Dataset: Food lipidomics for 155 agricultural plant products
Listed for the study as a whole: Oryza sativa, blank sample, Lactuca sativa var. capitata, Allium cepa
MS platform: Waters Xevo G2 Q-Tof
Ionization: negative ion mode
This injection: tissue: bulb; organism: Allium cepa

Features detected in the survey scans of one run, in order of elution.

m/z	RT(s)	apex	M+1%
733.589	276	1.1e3	25
807.571	277	7.0e2	-
803.571	277	1.1e3	-
830.592	277	3.0e3	-
561.492	277	1.9e3	-
828.543	277	9.7e2	-
180.841	278	1.1e3	-
733.601	278	7.9e2	-
671.460	278	7.8e2	-
768.556	278	1.7e3	42
827.564	278	6.9e2	-
158.972	279	1.0e3	-
581.528	279	2.9e3	41
367.358	279	6.4e3	26
831.594	279	1.6e3	-
598.521	280	9.6e2	-
571.498	281	7.1e2	-
695.493	281	6.9e2	-
197.809	281	1.0e3	-
744.595	281	8.3e2	68
109.040	282	1.1e3	-
219.845	282	7.8e2	-
775.604	283	2.8e3	41
178.842	283	2.6e3	-
873.572	283	9.2e2	-
774.601	283	5.8e3	-
691.439	284	8.0e2	-
776.611	284	8.8e2	-
831.589	284	8.5e2	-
180.840	285	9.9e2	-
804.577	287	9.3e2	-
671.464	287	7.2e2	-
917.620	287	7.1e2	-
669.446	289	1.4e3	-
850.618	289	1.1e3	47
860.647	289	1.3e3	29
109.039	289	9.8e2	-
804.571	290	8.0e2	-
180.839	290	1.2e3	-
195.812	291	8.6e2	-
219.846	292	9.7e2	-
826.559	292	8.8e2	-
759.608	292	2.2e3	-
776.618	292	2.4e3	49
803.562	293	8.2e2	-
758.607	294	4.0e3	-
856.575	294	7.5e2	-
381.375	295	7.5e2	-
828.569	295	7.3e2	-
777.609	295	9.1e2	-
109.041	297	8.3e2	-
788.617	297	1.3e3	-
800.621	297	7.4e2	-
671.462	298	8.0e2	-
219.846	298	1.1e3	-
826.566	299	6.9e2	-
670.448	300	7.4e2	-
176.843	302	1.7e3	-
760.622	302	5.1e3	54
858.596	303	9.7e2	47
195.811	303	9.8e2	-
770.568	304	1.1e3	-
197.807	304	9.7e2	-
589.523	304	7.4e2	46
669.450	306	1.4e3	52
772.621	306	8.1e2	-
761.624	306	1.1e3	-
692.448	306	8.8e2	-
599.530	308	6.8e2	-
609.560	308	2.7e3	52
626.549	308	1.1e3	32
180.839	309	1.1e3	-
688.561	310	7.8e2	-
610.567	310	7.7e2	-
802.635	311	2.2e3	-
100.933	311	2.2e3	-
803.632	312	1.1e3	-
109.042	312	1.0e3	-
395.389	312	1.7e3	39
843.596	312	1.5e3	39
197.809	313	9.2e2	-
842.594	315	2.5e3	-
219.847	315	8.6e2	-
1002.666	315	8.2e2	-
879.658	315	7.9e2	-
880.650	315	7.7e2	64
842.670	316	1.0e3	-
671.467	316	7.7e2	-
888.680	316	2.2e3	51
775.642	316	8.4e2	22
905.673	317	6.9e2	-
878.651	317	1.4e3	-
940.642	317	9.2e2	-
784.585	317	9.9e2	-
691.439	317	6.8e2	-
784.593	318	7.1e2	-
197.807	319	7.0e2	-
786.644	320	8.5e2	-
671.460	321	8.0e2	-
670.453	321	6.9e2	-
